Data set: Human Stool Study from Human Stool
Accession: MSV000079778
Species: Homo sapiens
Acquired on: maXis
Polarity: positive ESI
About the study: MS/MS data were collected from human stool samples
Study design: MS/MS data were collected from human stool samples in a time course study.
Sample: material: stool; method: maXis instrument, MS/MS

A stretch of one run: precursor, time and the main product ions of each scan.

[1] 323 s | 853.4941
104.064 21
113.061 26
132.128 22
133.085 100
155.072 61
177.111 26
199.099 30
269.136 27
361.145 24
391.112 23
393.204 32
419.234 21
481.259 24
525.288 26
593.335 28
638.733 23
851.622 21
853.496 90

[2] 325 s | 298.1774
124.076 18
126.091 41
134.097 15
152.070 23
166.087 79
178.085 27
180.101 31
198.116 16
211.122 34
212.130 34
213.138 40
225.137 40
226.145 24
270.136 19
271.141 35
272.150 26
285.159 100
286.162 19

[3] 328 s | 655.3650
202.087 8
214.125 10
257.092 9
373.171 17
466.229 19
467.233 26
468.235 11
492.240 14
493.251 10
498.258 100
499.259 56
500.265 13
530.268 10
591.311 18
592.315 16
617.329 34
618.336 14
655.366 10

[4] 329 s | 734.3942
136.072 28
155.067 28
166.053 55
169.132 36
197.126 59
199.108 23
227.101 37
265.117 36
296.194 100
326.173 39
367.263 25
395.256 37
427.266 19
455.260 23
491.216 77
492.213 18
583.310 34
602.247 18

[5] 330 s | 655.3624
120.082 8
133.086 14
156.072 8
180.099 10
317.143 8
343.168 10
367.153 8
373.179 9
466.229 32
467.234 15
470.256 9
498.255 100
499.259 37
500.261 9
528.160 8
591.314 16
592.313 9
617.324 20

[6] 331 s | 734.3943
111.043 26
155.069 45
159.088 32
166.054 100
169.133 32
197.127 74
199.107 29
265.117 59
266.119 31
296.195 35
343.184 30
395.254 38
435.081 29
491.216 67
494.202 26
499.208 26
583.318 45
615.242 26

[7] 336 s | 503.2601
108.078 21
124.073 29
169.103 22
180.099 34
187.102 19
265.112 21
271.115 24
273.126 40
287.141 23
300.141 19
301.143 19
303.173 20
333.148 27
345.141 100
346.150 43
348.145 20
361.141 20
503.256 44

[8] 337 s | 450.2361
128.069 10
147.118 4
160.074 4
251.116 4
255.209 7
310.129 13
325.153 100
326.153 33
430.327 40
431.330 16
450.233 7

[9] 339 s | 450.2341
110.067 9
126.091 7
128.070 8
156.078 14
189.118 6
251.116 14
274.046 6
293.121 7
310.126 21
325.151 100
326.156 19
331.212 7
406.310 9
408.319 9
430.326 50
431.334 9
432.345 6
450.230 13

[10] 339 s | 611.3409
120.081 47
168.099 64
180.097 63
245.075 50
278.168 41
295.138 38
303.169 100
309.131 48
317.150 100
318.153 55
319.156 58
355.145 47
358.156 39
415.103 37
466.150 52
470.243 67
485.254 58
497.243 42

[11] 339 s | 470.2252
137.056 12
145.105 15
184.076 14
211.121 10
245.096 11
269.955 10
273.043 13
285.116 12
315.203 10
327.129 13
330.133 11
345.141 100
346.149 27
350.806 10
351.115 11
361.157 10
412.148 11
456.237 10

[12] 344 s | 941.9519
130.064 25
155.070 27
159.090 50
183.109 22
242.149 64
243.124 36
256.141 47
260.159 54
261.158 20
284.135 48
301.161 33
412.195 48
413.202 29
543.288 100
544.293 37
807.395 87
808.395 34
809.393 21

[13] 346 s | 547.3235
126.092 8
162.087 10
180.099 8
239.151 10
271.143 21
272.147 44
273.188 9
293.186 8
297.156 37
298.162 100
299.166 12
345.159 10
422.239 46
423.245 25
424.245 15
470.275 9
545.324 10
547.326 51

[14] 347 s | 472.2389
126.093 10
136.075 12
166.085 15
184.076 11
241.131 12
269.124 26
273.113 10
286.133 13
287.136 63
288.141 11
303.167 11
329.147 25
330.133 20
347.157 100
348.158 16
412.219 33
413.217 23
472.236 69

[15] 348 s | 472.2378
134.091 23
164.064 21
234.104 21
275.128 20
285.136 21
287.137 78
288.140 20
326.136 19
329.150 22
330.128 25
331.163 19
345.142 37
346.149 19
347.155 48
348.160 30
412.220 38
431.268 19
472.238 100

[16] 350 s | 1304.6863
126.053 20
155.073 23
167.115 22
274.156 23
302.144 34
438.230 43
439.228 28
517.264 18
535.284 45
536.289 22
575.296 21
614.325 25
632.332 33
729.382 100
730.393 48
850.449 27
851.435 26
1025.529 21

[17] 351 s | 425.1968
109.116 16
126.089 23
159.086 16
163.109 25
187.075 21
194.189 17
211.121 17
227.143 19
242.023 16
248.134 20
299.160 18
301.082 18
301.186 100
302.134 23
305.085 16
321.205 19
351.169 18
423.215 19

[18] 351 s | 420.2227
119.049 13
130.062 10
148.118 14
178.087 11
191.140 10
209.136 16
220.023 11
236.126 14
243.114 11
253.041 10
261.147 11
279.103 11
288.060 10
295.140 100
296.144 20
300.172 15
373.177 11
418.205 12

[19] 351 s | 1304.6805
141.055 24
155.072 39
167.117 33
195.109 43
226.115 25
341.177 24
438.231 68
535.284 71
536.286 26
614.320 29
615.325 39
632.336 46
633.344 35
729.378 100
730.395 49
731.383 24
850.434 53
1024.521 24

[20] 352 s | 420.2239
49.049 16
136.058 17
164.072 16
190.081 16
206.079 20
213.127 24
229.149 16
235.121 27
285.072 17
295.141 100
334.120 16
339.190 16
343.171 20
372.167 17
418.158 18
418.269 16
418.357 22
420.221 19

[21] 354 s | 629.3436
126.088 38
166.087 67
168.101 26
180.100 38
184.094 40
275.170 31
292.177 24
293.183 26
303.164 100
304.164 45
321.173 39
345.170 22
359.157 35
365.157 23
466.205 27
547.281 22
582.184 22
596.346 23

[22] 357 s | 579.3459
126.093 13
159.091 18
227.150 11
228.102 12
271.142 11
283.148 11
299.169 28
300.182 24
303.171 12
350.216 15
365.714 10
422.237 100
423.245 72
424.248 56
425.259 15
547.315 19
548.318 11
577.310 11

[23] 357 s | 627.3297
150.091 33
155.069 27
166.084 40
168.101 54
184.090 37
273.154 31
275.172 42
289.157 26
291.168 100
293.181 46
301.144 36
303.165 66
321.174 29
361.161 36
450.179 34
468.239 48
484.248 34
593.321 48

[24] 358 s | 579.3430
133.024 13
221.105 14
257.159 15
299.171 20
300.181 20
307.035 13
348.975 15
394.207 40
408.234 22
420.235 20
422.237 100
423.243 91
424.249 71
425.256 18
547.320 29
549.321 13
577.325 14
579.342 14

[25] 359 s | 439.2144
126.090 24
130.064 100
131.067 15
148.118 7
160.068 6
166.080 8
255.097 6
263.164 8
273.162 7
274.055 7
291.169 35
292.165 8
309.175 8
346.055 6
355.178 7
363.168 6
416.723 6
437.200 6

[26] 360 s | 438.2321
101.066 6
107.052 6
122.898 6
126.088 8
130.064 100
131.066 26
149.055 11
166.082 16
167.094 7
168.002 6
172.126 6
197.127 8
218.161 6
237.103 8
244.113 8
251.115 8
275.059 6
291.168 28

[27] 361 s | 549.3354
299.171 49
300.178 100
301.183 24
424.253 17
425.260 20
426.265 9
549.334 27

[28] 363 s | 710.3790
120.076 6
126.089 6
213.111 6
293.122 11
305.114 6
399.180 8
459.202 7
460.213 9
511.252 7
583.330 6
585.300 29
586.292 18
587.296 13
595.275 7
613.788 5
708.348 6
708.408 8
710.377 100

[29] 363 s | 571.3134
148.074 41
198.771 14
202.084 24
270.153 14
275.134 13
321.150 67
322.157 90
323.166 59
324.174 21
331.152 19
377.209 15
389.232 14
441.135 15
446.233 50
447.239 46
448.247 80
508.156 15
571.315 100

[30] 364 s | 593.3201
180.099 19
255.148 14
297.118 15
298.123 20
299.136 26
301.148 17
343.161 22
344.163 21
345.176 41
464.208 14
465.213 41
466.225 100
467.232 29
468.240 40
469.245 18
470.256 62
591.307 22
593.319 42

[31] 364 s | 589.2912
297.118 45
298.120 10
299.132 21
392.186 4
404.189 5
405.194 5
463.195 5
464.210 100
465.215 32
466.223 53
467.225 12
468.240 4
589.291 29

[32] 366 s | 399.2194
107.049 30
108.080 26
126.089 5
146.097 5
150.089 13
155.084 8
163.157 5
168.099 100
169.102 17
190.081 6
199.140 5
229.120 6
274.144 10
275.172 14
289.234 5
293.180 14
339.207 6
351.174 7

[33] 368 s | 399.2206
106.063 10
107.047 49
108.081 27
122.097 14
150.092 28
168.099 100
180.101 19
214.117 10
233.162 11
243.113 11
255.094 10
272.122 9
274.139 22
275.135 11
275.164 18
293.178 19
294.185 12
315.151 9

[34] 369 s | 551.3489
299.169 23
300.177 55
301.185 73
302.188 14
424.252 5
425.258 8
426.267 100
427.270 25
428.273 4
549.333 9
551.349 52

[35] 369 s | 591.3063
297.117 16
299.133 26
300.135 5
345.174 6
346.187 5
348.199 4
392.189 4
406.206 7
421.223 4
464.208 47
465.218 31
466.224 100
467.228 26
468.231 8
470.258 7
589.291 15
591.306 19

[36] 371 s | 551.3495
122.094 4
299.169 25
300.177 60
301.185 74
302.187 14
424.252 7
425.257 8
426.267 100
427.270 29
428.273 7
549.333 12
551.348 54

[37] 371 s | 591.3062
297.117 11
299.134 21
299.172 7
300.136 8
343.126 7
344.161 8
345.181 8
348.199 8
405.196 7
406.204 8
464.211 63
465.213 31
466.223 100
467.228 39
468.227 8
470.257 11
589.293 11
591.310 21

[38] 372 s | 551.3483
180.096 5
299.169 44
300.177 100
301.184 69
302.187 13
424.252 12
425.258 20
426.267 98
427.271 34
549.334 27
551.348 52

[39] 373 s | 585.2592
155.064 12
253.125 9
297.119 29
301.178 10
346.187 17
360.201 53
362.212 10
390.176 34
391.174 10
404.187 32
405.190 12
419.210 30
425.256 13
462.193 98
463.200 100
464.207 73
465.209 22
585.254 16

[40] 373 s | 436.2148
116.049 7
124.073 7
126.090 7
130.063 35
131.071 5
144.042 100
145.046 10
150.087 6
164.065 6
168.100 10
170.051 5
244.983 5
251.114 15
267.294 6
291.168 6
293.124 5
293.176 6
311.134 8

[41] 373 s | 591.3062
180.094 12
297.116 55
298.123 24
299.132 50
300.142 11
348.196 11
392.190 14
404.179 13
406.200 12
421.223 20
464.211 97
465.213 74
466.222 100
467.226 34
468.239 11
470.257 11
589.289 30
591.305 38

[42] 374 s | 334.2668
91.055 26
134.092 18
145.022 14
149.062 18
164.064 12
167.066 15
175.082 14
176.033 14
179.063 12
195.116 12
238.006 12
242.206 100
243.210 27
264.176 13
271.086 13
285.177 12
289.206 13
334.264 69

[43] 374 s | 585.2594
297.115 38
299.131 9
344.168 15
346.186 15
360.201 10
391.182 9
403.179 13
404.185 20
406.208 9
419.210 13
421.225 11
445.191 9
462.192 77
463.195 52
464.208 100
465.215 10
466.230 9
585.258 21

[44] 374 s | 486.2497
126.088 15
180.096 36
182.076 18
255.206 15
273.213 46
287.126 15
301.147 21
303.168 16
343.158 16
345.137 29
346.144 51
361.167 100
362.170 20
412.305 16
426.233 21
430.320 25
472.330 15
486.252 78

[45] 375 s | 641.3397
110.069 16
150.090 30
167.063 17
168.100 30
177.047 16
180.098 19
181.058 16
209.126 15
210.106 50
273.154 53
275.135 17
275.168 44
291.165 100
292.172 14
335.190 50
336.191 14
516.260 18
582.261 19

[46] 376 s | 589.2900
297.117 43
298.121 9
299.129 7
346.184 5
360.201 6
404.189 8
419.205 5
462.191 12
463.197 12
464.208 100
465.210 35
466.221 19
589.290 18

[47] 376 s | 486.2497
140.104 11
180.100 9
182.077 19
273.219 11
285.110 11
301.152 10
329.144 10
345.135 13
346.147 30
359.164 9
360.164 9
361.168 66
362.171 26
383.290 10
412.306 10
426.225 14
430.320 21
486.249 100

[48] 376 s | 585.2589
297.118 36
299.132 9
300.181 6
344.169 7
346.187 9
360.201 10
390.171 10
391.168 5
403.185 8
404.190 13
405.196 6
419.213 11
420.210 6
421.225 6
462.192 31
463.199 34
464.208 100
465.217 12

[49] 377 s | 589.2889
297.117 55
298.124 7
299.128 10
344.166 4
345.165 5
346.182 7
360.201 5
390.174 6
404.187 8
405.195 5
462.191 16
463.199 21
464.207 100
465.211 37
466.221 16
587.276 7
589.289 19

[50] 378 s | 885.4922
155.070 19
160.068 4
173.074 4
331.174 4
343.156 6
344.156 4
376.193 4
466.259 4
468.231 4
573.601 4
583.151 4
591.298 8
592.296 4
634.322 6
759.403 4
760.409 16
761.409 7
885.491 100

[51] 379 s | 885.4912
155.068 14
331.155 7
340.869 5
342.114 5
343.160 13
344.158 6
466.222 4
468.240 9
593.298 5
634.171 5
635.330 6
661.428 5
670.254 5
760.408 16
761.413 4
882.445 6
883.481 5
885.495 100

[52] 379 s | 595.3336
126.089 29
133.083 18
166.099 25
180.097 22
210.112 24
283.196 20
299.166 19
300.142 18
344.172 20
345.175 76
346.130 18
422.215 27
428.248 19
467.255 17
470.255 100
471.255 46
472.258 19
595.335 61

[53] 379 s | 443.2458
109.091 16
124.072 16
126.088 44
136.071 24
150.096 20
166.083 20
167.096 19
178.143 17
183.110 17
266.140 18
269.091 20
277.090 18
283.135 23
304.101 17
343.155 100
434.238 18
441.206 19
441.276 23

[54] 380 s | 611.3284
126.088 10
155.067 8
164.066 15
166.082 10
168.106 9
180.098 100
180.133 8
181.104 8
260.159 8
287.130 16
288.136 9
309.171 7
327.163 8
333.168 8
343.156 7
361.164 19
486.252 22
487.255 12

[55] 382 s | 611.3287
126.089 11
164.064 11
166.084 12
177.105 16
180.097 100
181.099 13
199.087 10
287.129 14
288.137 11
291.172 14
303.161 16
305.187 14
319.155 12
361.167 27
468.245 10
486.250 43
487.252 14
611.337 11

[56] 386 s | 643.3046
102.064 24
133.084 34
166.083 22
177.106 18
180.101 26
210.056 31
210.108 100
275.170 21
276.170 28
283.163 22
303.166 33
335.129 36
335.192 43
341.145 17
375.132 35
486.260 29
500.207 91
501.208 23

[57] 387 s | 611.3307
108.078 11
126.087 6
150.088 47
151.092 10
166.081 8
167.081 4
168.099 100
169.102 16
180.096 12
233.159 12
275.168 47
276.173 12
287.133 4
293.179 86
294.184 21
303.158 4
468.239 5
486.242 6

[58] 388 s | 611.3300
108.079 10
126.089 7
150.088 50
151.092 6
166.081 6
168.098 100
169.100 10
180.098 5
233.159 5
275.167 62
276.172 9
293.179 78
294.182 13

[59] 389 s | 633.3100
150.097 10
155.091 10
168.103 10
188.097 10
190.079 11
210.109 12
297.150 34
297.193 11
299.128 18
313.144 15
315.159 100
316.165 21
327.163 11
339.201 12
341.132 14
483.208 12
539.314 10
633.308 57

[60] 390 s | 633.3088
133.084 14
180.094 12
182.084 12
295.142 16
297.149 32
299.134 18
301.145 16
315.159 100
316.164 27
341.008 11
341.085 12
341.139 13
361.072 17
390.121 11
396.194 17
481.885 11
570.249 12
633.309 54
